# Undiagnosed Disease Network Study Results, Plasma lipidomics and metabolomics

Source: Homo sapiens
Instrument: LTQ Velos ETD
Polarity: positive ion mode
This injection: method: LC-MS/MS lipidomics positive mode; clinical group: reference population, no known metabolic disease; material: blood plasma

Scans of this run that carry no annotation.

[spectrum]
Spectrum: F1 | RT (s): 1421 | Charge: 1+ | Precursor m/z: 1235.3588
m/z | I (%)
562.8698 | 32
830.0035 | 80
832.3494 | 64
914.3666 | 60
1054.9949 | 32
1106.2236 | 46
1178.0005 | 78
1188.2130 | 100
1201.2432 | 69
1219.1398 | 68

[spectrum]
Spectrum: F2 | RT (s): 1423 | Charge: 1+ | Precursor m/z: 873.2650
m/z | I (%)
689.4673 | 9
710.5628 | 14
717.8451 | 8
796.7709 | 8
812.7327 | 25
813.7374 | 100
814.7233 | 44
854.8781 | 27
855.7139 | 34
856.4810 | 12

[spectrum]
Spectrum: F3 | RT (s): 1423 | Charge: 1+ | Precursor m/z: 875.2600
m/z | I (%)
542.3766 | 4
692.6454 | 4
795.6107 | 6
815.6373 | 100
816.6272 | 92
825.6561 | 5
839.7167 | 4
844.8185 | 4
857.1521 | 5
857.8123 | 14

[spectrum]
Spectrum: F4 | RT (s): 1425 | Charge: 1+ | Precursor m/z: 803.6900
m/z | I (%)
184.0485 | 100
184.9694 | 17
186.0316 | 3
784.7207 | 18
785.7189 | 8

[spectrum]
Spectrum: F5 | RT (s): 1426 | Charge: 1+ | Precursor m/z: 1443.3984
m/z | I (%)
355.1271 | 20
429.1655 | 37
430.0959 | 12
431.1273 | 11
503.1422 | 22
504.1608 | 9
505.1061 | 10
1407.0453 | 13
1408.1051 | 31
1409.2351 | 100

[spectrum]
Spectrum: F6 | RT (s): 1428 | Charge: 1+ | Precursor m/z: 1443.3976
m/z | I (%)
355.1264 | 52
429.1474 | 57
430.2306 | 21
445.2028 | 14
503.0845 | 22
504.1161 | 29
1169.4261 | 12
1406.6144 | 29
1407.7345 | 73
1408.5304 | 100

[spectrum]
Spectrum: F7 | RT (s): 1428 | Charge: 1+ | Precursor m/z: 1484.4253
m/z | I (%)
810.8281 | 90
823.8470 | 44
825.0907 | 37
1038.8547 | 45
1084.9359 | 75
1130.8624 | 67
1322.5199 | 27
1392.8256 | 100
1406.2004 | 24
1448.8843 | 52

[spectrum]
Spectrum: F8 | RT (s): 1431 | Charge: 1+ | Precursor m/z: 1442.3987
m/z | I (%)
355.0223 | 43
429.1381 | 62
503.2355 | 25
823.6635 | 32
824.9661 | 15
1353.9172 | 16
1355.0750 | 14
1406.1376 | 40
1407.1838 | 100
1424.3557 | 15

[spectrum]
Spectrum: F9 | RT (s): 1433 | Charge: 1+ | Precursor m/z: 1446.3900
m/z | I (%)
355.1039 | 23
429.0638 | 27
823.7953 | 72
824.6815 | 38
825.8450 | 23
1355.7834 | 20
1386.5344 | 24
1410.3518 | 36
1411.1658 | 100
1428.7732 | 22

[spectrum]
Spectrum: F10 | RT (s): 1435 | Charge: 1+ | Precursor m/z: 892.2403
m/z | I (%)
149.0447 | 41
221.0841 | 62
225.0426 | 34
281.0505 | 47
285.0091 | 28
299.0612 | 36
341.0174 | 79
355.0695 | 100
359.0278 | 69
429.0880 | 31

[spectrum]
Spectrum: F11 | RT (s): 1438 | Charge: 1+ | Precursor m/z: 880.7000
m/z | I (%)
184.0421 | 100
185.0901 | 18
186.1736 | 3
592.5563 | 3
593.6794 | 4
696.7590 | 3
820.7160 | 7
821.7916 | 4

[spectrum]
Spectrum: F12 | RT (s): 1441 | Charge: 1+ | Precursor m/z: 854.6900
m/z | I (%)
124.9997 | 4
184.0730 | 100
185.0766 | 11
186.0773 | 4
854.6947 | 4

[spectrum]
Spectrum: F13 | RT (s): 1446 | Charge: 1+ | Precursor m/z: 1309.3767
m/z | I (%)
355.1304 | 37
429.0316 | 29
430.2397 | 23
503.1854 | 17
1220.3468 | 16
1258.3281 | 19
1259.6134 | 39
1260.4232 | 100
1274.3833 | 37
1291.2965 | 20

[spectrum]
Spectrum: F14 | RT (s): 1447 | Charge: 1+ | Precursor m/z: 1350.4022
m/z | I (%)
840.7810 | 33
938.2380 | 36
1247.9750 | 62
1263.1720 | 100
1265.6709 | 67
1266.9684 | 52
1291.8077 | 95
1292.8812 | 43
1332.9728 | 47
1333.9939 | 48

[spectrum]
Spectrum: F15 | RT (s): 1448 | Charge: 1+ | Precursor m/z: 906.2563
m/z | I (%)
149.0449 | 45
221.0844 | 69
225.0429 | 37
281.0509 | 48
285.0094 | 27
299.0616 | 37
341.0179 | 76
355.0699 | 100
359.0282 | 61
429.0887 | 34

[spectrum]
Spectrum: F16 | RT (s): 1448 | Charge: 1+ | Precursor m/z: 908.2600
m/z | I (%)
149.0447 | 73
221.0842 | 97
225.0427 | 52
281.0506 | 59
299.0613 | 44
341.0175 | 83
355.0696 | 100
356.0702 | 48
357.0672 | 56
359.0278 | 68

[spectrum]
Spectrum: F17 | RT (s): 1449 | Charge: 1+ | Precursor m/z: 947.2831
m/z | I (%)
865.0245 | 44
883.8833 | 27
887.8315 | 94
889.6958 | 37
903.6390 | 28
911.1484 | 45
911.9841 | 52
928.9083 | 100
929.8520 | 85
930.8864 | 43

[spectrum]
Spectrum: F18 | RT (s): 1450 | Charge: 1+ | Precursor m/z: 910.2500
m/z | I (%)
149.0447 | 88
221.0841 | 100
225.0426 | 58
281.0507 | 49
341.0172 | 50
343.0150 | 80
355.0697 | 68
356.0698 | 64
357.0671 | 100
361.0257 | 70

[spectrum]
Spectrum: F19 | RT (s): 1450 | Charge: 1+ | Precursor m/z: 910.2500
m/z | I (%)
343.0201 | 18
355.0944 | 29
356.1083 | 27
357.1089 | 48
358.1003 | 16
429.1208 | 39
430.1216 | 52
431.1204 | 100
432.0954 | 49
433.1119 | 36

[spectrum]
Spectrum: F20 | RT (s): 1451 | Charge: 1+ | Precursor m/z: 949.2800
m/z | I (%)
657.6751 | 19
837.8879 | 19
847.6136 | 20
863.8184 | 100
864.9622 | 45
880.8467 | 16
884.7822 | 21
918.7208 | 16
931.3256 | 25
932.8090 | 31

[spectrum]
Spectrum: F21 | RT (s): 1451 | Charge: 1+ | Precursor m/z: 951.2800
m/z | I (%)
549.4316 | 32
600.2548 | 22
849.2462 | 24
863.0136 | 26
865.9074 | 43
866.7601 | 100
891.3599 | 34
892.8056 | 29
897.3726 | 22
933.2416 | 47

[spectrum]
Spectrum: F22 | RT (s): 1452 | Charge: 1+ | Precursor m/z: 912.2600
m/z | I (%)
149.0447 | 83
221.0850 | 100
343.0132 | 90
357.0666 | 85
359.0571 | 80
361.0262 | 72
896.1879 | 97
897.1911 | 92

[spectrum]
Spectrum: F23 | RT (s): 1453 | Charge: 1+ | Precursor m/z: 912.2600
m/z | I (%)
356.0961 | 33
357.0846 | 58
358.0496 | 37
359.0632 | 32
429.1432 | 27
430.1789 | 44
431.1138 | 100
432.1053 | 96
433.0853 | 94
434.0715 | 32

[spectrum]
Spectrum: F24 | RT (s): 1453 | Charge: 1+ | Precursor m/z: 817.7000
m/z | I (%)
184.0413 | 100
184.9937 | 21
186.0315 | 5
798.7484 | 16
799.7566 | 15

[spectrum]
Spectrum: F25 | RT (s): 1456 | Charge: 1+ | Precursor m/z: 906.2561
m/z | I (%)
149.0446 | 46
221.0840 | 72
225.0426 | 40
281.0504 | 50
285.0090 | 32
299.0610 | 37
341.0174 | 83
355.0694 | 100
359.0277 | 66
429.0877 | 33

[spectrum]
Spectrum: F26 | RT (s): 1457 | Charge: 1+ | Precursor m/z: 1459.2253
m/z | I (%)
1248.1212 | 19
1323.2604 | 100
1324.9581 | 13
1335.5515 | 12
1337.2118 | 61
1353.2163 | 19
1410.2908 | 15
1411.2396 | 87
1425.2472 | 16
1426.8217 | 15

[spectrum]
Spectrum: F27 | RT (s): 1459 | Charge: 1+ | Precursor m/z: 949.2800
m/z | I (%)
589.4428 | 20
633.0675 | 31
816.9675 | 67
817.9225 | 100
835.7023 | 28
837.8658 | 97
859.2097 | 21
891.9593 | 25
919.3833 | 31
930.8519 | 27

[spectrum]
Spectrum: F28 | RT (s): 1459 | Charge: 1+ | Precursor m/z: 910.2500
m/z | I (%)
149.0447 | 78
221.0841 | 95
223.0805 | 43
225.0423 | 55
341.0170 | 64
343.0141 | 69
355.0699 | 58
356.0704 | 61
357.0670 | 100
361.0245 | 60

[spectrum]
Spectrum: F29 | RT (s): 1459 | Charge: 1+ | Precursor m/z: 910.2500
m/z | I (%)
343.0507 | 17
355.0989 | 26
356.0504 | 27
357.0550 | 47
358.1226 | 13
429.1237 | 29
430.1216 | 41
431.1071 | 100
432.1041 | 35
433.0903 | 36

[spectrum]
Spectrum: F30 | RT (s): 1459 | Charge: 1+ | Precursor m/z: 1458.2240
m/z | I (%)
1234.0199 | 15
1248.1018 | 20
1322.0753 | 52
1335.2734 | 24
1336.1285 | 100
1352.0502 | 41
1409.5913 | 26
1410.2598 | 56
1426.2045 | 17
1442.0396 | 19

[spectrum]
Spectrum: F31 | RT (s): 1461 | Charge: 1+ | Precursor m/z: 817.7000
m/z | I (%)
184.0930 | 100
185.0414 | 28
186.0733 | 10
799.7892 | 30

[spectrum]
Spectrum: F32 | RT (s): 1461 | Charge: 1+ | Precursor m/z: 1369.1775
m/z | I (%)
1249.1826 | 10
1335.7505 | 4
1337.1489 | 100
1338.0696 | 3
1353.1267 | 15

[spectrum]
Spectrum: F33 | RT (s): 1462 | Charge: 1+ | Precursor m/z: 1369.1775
m/z | I (%)
1248.1592 | 13
1336.0066 | 100
1337.1978 | 2
1351.2621 | 2
1352.1641 | 13

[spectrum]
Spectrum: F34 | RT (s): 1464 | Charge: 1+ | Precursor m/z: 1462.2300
m/z | I (%)
1236.5564 | 31
1237.1775 | 42
1325.3073 | 100
1337.3708 | 29
1339.2526 | 69
1355.1464 | 32
1411.7141 | 23
1413.2633 | 77
1427.3102 | 91
1429.1482 | 60

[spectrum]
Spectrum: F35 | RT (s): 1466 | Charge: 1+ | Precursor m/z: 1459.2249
m/z | I (%)
1162.1274 | 21
1236.0558 | 55
1249.3092 | 25
1250.1915 | 59
1324.1995 | 93
1337.9733 | 99
1373.0852 | 26
1411.1886 | 34
1412.2655 | 100
1426.3483 | 52

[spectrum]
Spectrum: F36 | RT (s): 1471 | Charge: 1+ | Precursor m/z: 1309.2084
m/z | I (%)
1101.1039 | 3
1115.0762 | 3
1188.3176 | 6
1189.1143 | 20
1275.7230 | 2
1277.0520 | 100
1293.0055 | 24

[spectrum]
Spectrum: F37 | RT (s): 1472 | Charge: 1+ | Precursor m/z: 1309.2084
m/z | I (%)
1100.0155 | 3
1114.2031 | 3
1187.3502 | 5
1188.2367 | 20
1276.1168 | 100
1292.1377 | 26

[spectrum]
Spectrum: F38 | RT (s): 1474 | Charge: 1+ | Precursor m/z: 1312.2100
m/z | I (%)
1103.2263 | 4
1117.2500 | 2
1189.4429 | 3
1190.3621 | 9
1191.2069 | 25
1277.8488 | 4
1279.0968 | 100
1279.7668 | 2
1295.1001 | 40
1295.7832 | 3

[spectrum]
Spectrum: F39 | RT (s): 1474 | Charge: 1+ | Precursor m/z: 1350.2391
m/z | I (%)
476.3940 | 27
960.8745 | 31
1081.2646 | 24
1236.8671 | 44
1291.3308 | 54
1313.0343 | 47
1315.1123 | 45
1316.2003 | 32
1318.3585 | 29
1333.0657 | 100

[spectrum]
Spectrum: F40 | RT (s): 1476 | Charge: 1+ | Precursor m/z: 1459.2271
m/z | I (%)
1235.2484 | 57
1249.1215 | 79
1323.2512 | 89
1336.3971 | 39
1337.3864 | 73
1353.3951 | 54
1411.2546 | 100
1425.3561 | 57
1427.2686 | 43
1442.3910 | 53

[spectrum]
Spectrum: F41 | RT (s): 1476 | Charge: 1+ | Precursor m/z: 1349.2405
m/z | I (%)
647.8268 | 33
839.8554 | 37
1188.0431 | 56
1214.1260 | 37
1262.1395 | 100
1289.1429 | 29
1291.0751 | 47
1332.0005 | 89
1332.9551 | 57
1349.2477 | 92

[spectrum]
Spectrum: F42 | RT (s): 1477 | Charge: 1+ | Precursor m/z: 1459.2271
m/z | I (%)
1248.1263 | 19
1322.1177 | 35
1335.5505 | 40
1336.1727 | 100
1351.5428 | 29
1352.1816 | 39
1410.1779 | 45
1424.2065 | 42
1426.2294 | 16
1442.1987 | 16

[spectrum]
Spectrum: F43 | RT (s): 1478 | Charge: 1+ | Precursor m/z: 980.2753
m/z | I (%)
149.0446 | 80
221.0840 | 93
225.0427 | 60
281.0505 | 100
285.0090 | 35
299.0611 | 82
341.0173 | 96
355.0693 | 89
359.0276 | 82
415.0359 | 51

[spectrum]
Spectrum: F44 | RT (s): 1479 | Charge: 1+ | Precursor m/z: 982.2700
m/z | I (%)
149.0446 | 90
221.0840 | 100
225.0426 | 64
281.0505 | 93
299.0610 | 72
341.0172 | 71
355.0693 | 75
356.0701 | 37
357.0675 | 38
359.0276 | 60

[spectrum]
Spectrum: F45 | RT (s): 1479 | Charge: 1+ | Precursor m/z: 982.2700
m/z | I (%)
281.0863 | 78
282.0814 | 30
341.0684 | 32
355.1213 | 54
429.1295 | 100
430.1488 | 58
431.1118 | 75
503.1561 | 73
504.1901 | 54
505.1483 | 80

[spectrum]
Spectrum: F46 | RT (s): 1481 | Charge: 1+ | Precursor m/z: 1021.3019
m/z | I (%)
514.8395 | 38
673.8683 | 31
852.5639 | 37
864.6966 | 35
935.2187 | 33
961.7859 | 45
976.6248 | 100
982.8032 | 72
1000.4318 | 70
1004.2092 | 96

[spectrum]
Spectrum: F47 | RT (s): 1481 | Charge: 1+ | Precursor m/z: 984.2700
m/z | I (%)
149.0446 | 100
221.0840 | 97
225.0422 | 60
281.0503 | 74
283.0479 | 57
299.0607 | 56
341.0170 | 50
343.0145 | 50
357.0669 | 66
361.0253 | 51

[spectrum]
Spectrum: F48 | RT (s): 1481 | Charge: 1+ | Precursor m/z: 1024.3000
m/z | I (%)
438.4171 | 36
708.3287 | 42
724.2665 | 38
743.2831 | 53
938.9927 | 43
964.1720 | 100
965.9078 | 58
977.0254 | 39
988.7733 | 61
996.6546 | 48

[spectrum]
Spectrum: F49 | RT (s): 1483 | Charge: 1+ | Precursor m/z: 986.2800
m/z | I (%)
281.0762 | 42
283.0668 | 59
357.1033 | 51
431.1475 | 100
432.1516 | 82
433.1189 | 84
505.1900 | 63
506.1372 | 70
507.1578 | 77
969.1783 | 46

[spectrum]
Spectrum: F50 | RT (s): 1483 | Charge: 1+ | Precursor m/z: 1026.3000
m/z | I (%)
299.0597 | 44
341.1564 | 46
355.1234 | 84
429.1560 | 86
489.4773 | 44
743.6256 | 47
805.3436 | 54
966.8692 | 70
1008.0886 | 100
1009.1666 | 60

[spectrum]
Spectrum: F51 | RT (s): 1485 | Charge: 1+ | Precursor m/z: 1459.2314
m/z | I (%)
851.7509 | 37
878.7621 | 36
1086.9973 | 55
1337.0352 | 100
1353.1985 | 55
1372.1530 | 54
1407.1354 | 40
1425.2391 | 83
1443.0292 | 98
1451.2064 | 51

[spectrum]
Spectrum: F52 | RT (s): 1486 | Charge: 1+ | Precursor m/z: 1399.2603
m/z | I (%)
1188.5853 | 9
1189.3618 | 12
1262.4457 | 8
1263.3390 | 21
1276.4761 | 29
1277.2986 | 100
1293.2623 | 38
1351.2294 | 26
1365.2858 | 23
1383.3917 | 7

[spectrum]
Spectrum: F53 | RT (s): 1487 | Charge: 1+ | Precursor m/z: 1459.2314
m/z | I (%)
1248.0807 | 12
1262.2018 | 10
1322.0480 | 15
1336.0145 | 100
1336.8275 | 4
1351.9960 | 30
1410.2811 | 16
1424.0825 | 44
1426.1156 | 12
1442.2229 | 11

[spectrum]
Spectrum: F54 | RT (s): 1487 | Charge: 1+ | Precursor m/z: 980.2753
m/z | I (%)
149.0447 | 76
221.0841 | 96
225.0426 | 56
239.0946 | 32
281.0506 | 100
299.0610 | 75
341.0173 | 91
355.0696 | 99
359.0276 | 71
415.0357 | 48

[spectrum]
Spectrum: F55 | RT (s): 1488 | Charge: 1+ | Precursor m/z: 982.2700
m/z | I (%)
281.0331 | 79
341.0475 | 37
355.0905 | 59
429.0764 | 91
430.1161 | 64
431.0942 | 91
503.0935 | 97
504.1314 | 62
505.1180 | 100
965.1447 | 44

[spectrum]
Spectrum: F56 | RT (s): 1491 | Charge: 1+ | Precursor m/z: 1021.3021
m/z | I (%)
663.7314 | 63
828.0864 | 32
878.7317 | 31
903.6212 | 32
960.8995 | 33
961.8312 | 100
962.7833 | 53
985.3113 | 55
1003.0531 | 65
1003.8538 | 55

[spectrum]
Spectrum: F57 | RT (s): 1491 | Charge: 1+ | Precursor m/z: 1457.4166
m/z | I (%)
429.1106 | 54
1247.2631 | 34
1321.0206 | 28
1335.2390 | 93
1351.2072 | 82
1393.1840 | 23
1408.7390 | 48
1409.3782 | 78
1423.2522 | 100
1441.2786 | 29

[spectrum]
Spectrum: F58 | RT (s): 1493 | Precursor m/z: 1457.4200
m/z | I (%)
355.1556 | 70
429.1476 | 63
503.1992 | 57
504.1272 | 41
1373.1829 | 27
1407.2378 | 31
1407.8667 | 71
1408.4977 | 100
1421.0851 | 24
1422.4369 | 59

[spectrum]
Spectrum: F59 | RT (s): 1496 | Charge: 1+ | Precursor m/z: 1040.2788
m/z | I (%)
149.0448 | 88
221.0844 | 89
225.0428 | 60
281.0507 | 88
285.0094 | 42
299.0616 | 72
341.0175 | 55
355.0697 | 100
356.0704 | 44
359.0278 | 57

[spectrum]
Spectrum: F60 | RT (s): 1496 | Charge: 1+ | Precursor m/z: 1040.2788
m/z | I (%)
149.0447 | 55
221.0841 | 68
225.0427 | 38
281.0506 | 74
285.0091 | 33
299.0612 | 59
341.0174 | 55
355.0694 | 100
359.0278 | 45
415.0358 | 33

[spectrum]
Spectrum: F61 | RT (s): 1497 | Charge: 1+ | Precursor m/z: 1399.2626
m/z | I (%)
1175.2247 | 9
1189.1622 | 14
1263.1794 | 12
1275.4034 | 14
1276.5021 | 33
1277.1979 | 100
1293.1415 | 47
1350.9746 | 21
1365.2451 | 19
1382.4901 | 10

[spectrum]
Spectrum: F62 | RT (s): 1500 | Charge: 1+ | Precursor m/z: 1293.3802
m/z | I (%)
341.0079 | 6
355.2590 | 8
371.1078 | 7
429.2160 | 6
445.1130 | 8
658.7303 | 100
1206.1140 | 7
1233.9661 | 6
1258.6011 | 6
1276.5245 | 8

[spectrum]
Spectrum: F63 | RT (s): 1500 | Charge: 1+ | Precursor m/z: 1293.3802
m/z | I (%)
355.1667 | 100
356.1251 | 44
371.0596 | 75
429.2398 | 63
445.1421 | 53
446.2022 | 39
1205.1136 | 53
1233.6279 | 60
1275.1476 | 58
1276.2494 | 40

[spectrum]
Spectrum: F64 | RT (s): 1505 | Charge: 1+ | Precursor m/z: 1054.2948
m/z | I (%)
149.0448 | 63
221.0843 | 82
225.0428 | 45
281.0508 | 76
285.0093 | 35
299.0615 | 60
341.0176 | 61
355.0697 | 100
359.0280 | 46
415.0360 | 33

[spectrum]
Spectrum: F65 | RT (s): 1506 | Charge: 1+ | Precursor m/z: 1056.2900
m/z | I (%)
149.0447 | 84
221.0841 | 96
225.0427 | 59
281.0505 | 85
299.0612 | 63
341.0174 | 51
355.0695 | 100
356.0701 | 44
357.0670 | 38
359.0279 | 48

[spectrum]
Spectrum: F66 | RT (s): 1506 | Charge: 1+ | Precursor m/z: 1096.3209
m/z | I (%)
665.7604 | 26
677.9880 | 36
840.9681 | 27
1012.1178 | 35
1013.0820 | 34
1037.8929 | 37
1039.0087 | 62
1076.8336 | 48
1079.2445 | 100
1080.1110 | 41

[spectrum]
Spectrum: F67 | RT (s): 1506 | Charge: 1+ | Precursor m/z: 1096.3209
m/z | I (%)
850.0548 | 37
950.0979 | 38
1022.5480 | 37
1036.8390 | 69
1049.7245 | 37
1061.2271 | 34
1075.8937 | 46
1077.9011 | 100
1078.6763 | 45
1082.7642 | 35

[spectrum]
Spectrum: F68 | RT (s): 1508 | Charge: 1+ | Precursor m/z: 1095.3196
m/z | I (%)
323.3556 | 41
493.2644 | 39
697.6195 | 52
839.6550 | 100
941.7047 | 47
995.0563 | 44
1035.0022 | 66
1076.9476 | 96
1077.8740 | 64
1081.0609 | 34

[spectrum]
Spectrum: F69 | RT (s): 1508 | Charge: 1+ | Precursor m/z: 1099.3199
m/z | I (%)
768.8159 | 42
824.8910 | 40
867.9028 | 42
981.3636 | 37
997.1113 | 48
1010.9374 | 39
1039.9247 | 100
1055.2483 | 49
1077.0167 | 44
1081.0173 | 54

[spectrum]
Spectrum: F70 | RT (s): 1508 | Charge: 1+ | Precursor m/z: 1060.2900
m/z | I (%)
283.0551 | 41
355.1270 | 45
356.1368 | 42
357.0878 | 100
358.0963 | 57
359.1000 | 42
431.1471 | 47
432.1321 | 34
505.1697 | 39
1043.3236 | 37

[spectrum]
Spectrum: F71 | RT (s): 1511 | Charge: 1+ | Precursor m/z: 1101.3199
m/z | I (%)
281.1321 | 72
341.9938 | 32
355.0790 | 100
356.0475 | 48
429.1232 | 79
430.2125 | 51
1041.2062 | 76
1082.2240 | 38
1083.3218 | 84
1084.1174 | 31

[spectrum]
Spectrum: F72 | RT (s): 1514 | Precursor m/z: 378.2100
m/z | I (%)
97.0653 | 48
99.0437 | 100
101.0588 | 57
113.0592 | 47
123.0797 | 96
140.1020 | 38
164.8607 | 38
177.9601 | 44
208.1102 | 38
360.2610 | 55

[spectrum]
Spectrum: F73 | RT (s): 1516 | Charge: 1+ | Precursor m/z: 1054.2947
m/z | I (%)
149.0446 | 62
221.0840 | 76
225.0425 | 47
239.0944 | 32
281.0505 | 78
285.0087 | 36
299.0614 | 58
341.0171 | 53
355.0693 | 100
359.0275 | 46

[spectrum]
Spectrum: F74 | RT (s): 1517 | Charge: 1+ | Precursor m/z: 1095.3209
m/z | I (%)
1009.0544 | 24
1011.3458 | 26
1025.9764 | 29
1035.0585 | 23
1037.0813 | 24
1058.9375 | 34
1076.0732 | 30
1078.0789 | 100
1079.1642 | 40
1080.2699 | 26

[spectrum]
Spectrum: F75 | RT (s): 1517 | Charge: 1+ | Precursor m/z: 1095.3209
m/z | I (%)
975.1174 | 38
979.7469 | 44
982.4370 | 35
996.0466 | 42
1010.7001 | 32
1075.0446 | 45
1076.3776 | 100
1077.1760 | 66
1077.9763 | 46
1078.9707 | 33

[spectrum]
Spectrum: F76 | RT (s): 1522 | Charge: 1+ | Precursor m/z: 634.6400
m/z | I (%)
252.2683 | 11
253.2716 | 12
264.2681 | 78
265.2713 | 100
266.2801 | 32
282.2786 | 19
283.2820 | 24
284.2858 | 7
368.3880 | 12
616.6370 | 23

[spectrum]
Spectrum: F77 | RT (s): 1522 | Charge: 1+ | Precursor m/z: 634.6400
m/z | I (%)
265.3034 | 44
266.2963 | 18
282.3326 | 5
283.3270 | 5
368.4341 | 4
369.4420 | 4
603.6972 | 9
604.7029 | 11
615.7941 | 67
616.6905 | 100

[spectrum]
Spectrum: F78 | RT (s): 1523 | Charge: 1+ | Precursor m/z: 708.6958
m/z | I (%)
411.4971 | 13
632.7618 | 53
648.7549 | 20
650.6931 | 100
651.6301 | 14
662.4791 | 12
663.5579 | 50
689.9298 | 9
690.7841 | 68
691.6257 | 28

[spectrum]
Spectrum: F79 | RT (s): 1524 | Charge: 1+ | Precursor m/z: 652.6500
m/z | I (%)
280.2990 | 13
283.2628 | 11
286.2742 | 9
297.2782 | 57
298.3103 | 28
300.2898 | 9
301.2928 | 12
311.2936 | 51
354.3714 | 13
634.6486 | 100

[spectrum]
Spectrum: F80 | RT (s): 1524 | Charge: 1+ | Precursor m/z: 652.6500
m/z | I (%)
297.3432 | 5
311.2777 | 6
616.7656 | 2
634.7237 | 100
635.4548 | 17

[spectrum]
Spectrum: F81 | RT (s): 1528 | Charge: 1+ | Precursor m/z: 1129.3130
m/z | I (%)
149.0446 | 75
221.0840 | 100
225.0426 | 68
281.0504 | 76
285.0089 | 41
299.0611 | 57
341.0170 | 61
355.0693 | 79
356.0698 | 35
359.0276 | 55

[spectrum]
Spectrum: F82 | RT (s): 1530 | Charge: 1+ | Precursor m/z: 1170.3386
m/z | I (%)
879.0507 | 26
1040.9318 | 35
1046.9637 | 27
1089.4246 | 25
1111.9955 | 37
1113.2476 | 83
1125.8191 | 24
1127.3715 | 27
1153.1316 | 100
1154.0769 | 35

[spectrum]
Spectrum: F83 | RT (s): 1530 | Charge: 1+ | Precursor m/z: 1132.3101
m/z | I (%)
149.0447 | 84
221.0841 | 100
225.0423 | 73
281.0500 | 68
299.0609 | 44
341.0166 | 56
355.0692 | 77
356.0703 | 48
357.0670 | 54
359.0286 | 43

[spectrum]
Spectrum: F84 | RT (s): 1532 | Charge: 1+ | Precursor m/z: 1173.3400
m/z | I (%)
581.4135 | 68
892.8533 | 75
920.9244 | 42
1113.1891 | 37
1115.7700 | 100
1128.8397 | 60
1137.1012 | 64
1155.3822 | 55
1156.6105 | 38
1159.1062 | 94

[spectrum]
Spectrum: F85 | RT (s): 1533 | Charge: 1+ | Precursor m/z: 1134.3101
m/z | I (%)
355.1086 | 45
356.0936 | 51
357.0782 | 86
358.0905 | 48
429.1505 | 40
430.1299 | 53
431.1165 | 100
432.1018 | 64
433.1158 | 55
1117.3253 | 33

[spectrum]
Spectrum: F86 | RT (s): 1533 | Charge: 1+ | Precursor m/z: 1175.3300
m/z | I (%)
355.1136 | 100
356.2562 | 37
429.9250 | 59
894.9659 | 49
1088.1010 | 40
1101.1758 | 67
1115.5411 | 80
1117.5140 | 36
1157.3149 | 44
1157.9332 | 66

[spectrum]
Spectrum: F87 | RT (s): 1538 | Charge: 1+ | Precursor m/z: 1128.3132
m/z | I (%)
149.0446 | 77
221.0839 | 100
225.0426 | 67
281.0502 | 85
285.0089 | 41
299.0610 | 59
341.0170 | 67
355.0693 | 77
356.0695 | 40
359.0280 | 51

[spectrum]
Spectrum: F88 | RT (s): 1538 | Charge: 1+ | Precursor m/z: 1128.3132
m/z | I (%)
149.0445 | 63
221.0841 | 100
225.0426 | 61
239.0944 | 36
281.0503 | 76
285.0091 | 37
299.0609 | 63
341.0168 | 82
355.0693 | 100
359.0276 | 66

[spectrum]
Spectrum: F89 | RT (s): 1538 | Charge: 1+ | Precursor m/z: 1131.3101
m/z | I (%)
149.0446 | 98
221.0839 | 100
225.0424 | 81
281.0508 | 88
285.0095 | 53
299.0613 | 58
341.0164 | 74
355.0694 | 91
356.0703 | 63
359.0277 | 46

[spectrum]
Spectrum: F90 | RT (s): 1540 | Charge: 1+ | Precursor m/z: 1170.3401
m/z | I (%)
727.6755 | 78
939.3604 | 100
971.0953 | 67
1013.1919 | 74
1057.7211 | 50
1083.9553 | 67
1135.0322 | 84
1151.4159 | 73
1153.1538 | 91
1154.1809 | 53

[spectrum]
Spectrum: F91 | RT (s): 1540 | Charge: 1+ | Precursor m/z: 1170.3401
m/z | I (%)
753.3674 | 54
823.5493 | 50
842.6151 | 56
945.6198 | 51
954.6492 | 48
1085.7828 | 56
1113.3884 | 45
1134.7598 | 87
1143.5564 | 44
1152.9186 | 100

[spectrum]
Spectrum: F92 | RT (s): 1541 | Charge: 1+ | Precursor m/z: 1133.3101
m/z | I (%)
149.0446 | 100
221.0843 | 93
225.0428 | 74
281.0506 | 63
341.0177 | 53
343.0147 | 51
355.0684 | 52
356.0704 | 48
357.0663 | 58
361.0268 | 53

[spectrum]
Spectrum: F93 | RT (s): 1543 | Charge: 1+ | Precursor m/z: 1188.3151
m/z | I (%)
281.0113 | 51
282.0091 | 13
340.9684 | 34
341.9953 | 18
355.0262 | 74
356.0117 | 36
429.0411 | 100
430.0733 | 68
503.0474 | 53
504.1073 | 35

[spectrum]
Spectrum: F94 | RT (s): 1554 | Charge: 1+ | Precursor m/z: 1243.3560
m/z | I (%)
956.9642 | 100
1079.8026 | 26
1113.1185 | 35
1143.6219 | 47
1182.4763 | 87
1185.3955 | 50
1192.1442 | 41
1204.4712 | 40
1206.7072 | 94
1225.9288 | 88

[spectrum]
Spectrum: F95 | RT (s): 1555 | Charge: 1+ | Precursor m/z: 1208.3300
m/z | I (%)
355.1008 | 42
356.0522 | 39
357.0912 | 51
429.1106 | 44
430.1351 | 56
431.0995 | 100
432.0565 | 58
433.0371 | 49
505.1434 | 54
506.1193 | 45

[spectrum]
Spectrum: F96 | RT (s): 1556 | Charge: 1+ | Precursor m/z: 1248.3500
m/z | I (%)
281.1620 | 42
327.1011 | 29
341.0249 | 33
355.1001 | 34
1147.0929 | 27
1159.7461 | 35
1189.5164 | 48
1230.0219 | 100
1230.9622 | 56
1232.3884 | 44

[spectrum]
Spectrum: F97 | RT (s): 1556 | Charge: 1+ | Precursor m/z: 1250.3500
m/z | I (%)
429.1314 | 32
503.9000 | 28
915.8029 | 33
1162.1447 | 71
1188.2489 | 39
1194.4999 | 24
1208.1521 | 34
1213.9061 | 26
1232.1260 | 100
1233.1238 | 45

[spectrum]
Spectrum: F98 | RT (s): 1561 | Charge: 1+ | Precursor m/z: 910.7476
m/z | I (%)
575.5734 | 4
597.5477 | 3
599.5992 | 43
601.5907 | 89
611.5122 | 5
613.5771 | 4
623.5788 | 3
729.6767 | 4
875.8705 | 13
893.7491 | 100

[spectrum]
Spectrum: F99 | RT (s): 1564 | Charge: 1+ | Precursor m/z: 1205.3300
m/z | I (%)
281.1609 | 55
355.1177 | 58
357.1093 | 40
429.0660 | 85
430.0677 | 64
431.0928 | 100
502.9656 | 61
504.0968 | 44
505.0699 | 53
1187.1599 | 50

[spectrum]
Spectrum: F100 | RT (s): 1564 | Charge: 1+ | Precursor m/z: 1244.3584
m/z | I (%)
854.5995 | 19
876.7430 | 15
897.6602 | 36
1046.8976 | 30
1164.3408 | 16
1171.5753 | 16
1182.6396 | 16
1209.4558 | 35
1227.1139 | 100
1228.0553 | 59
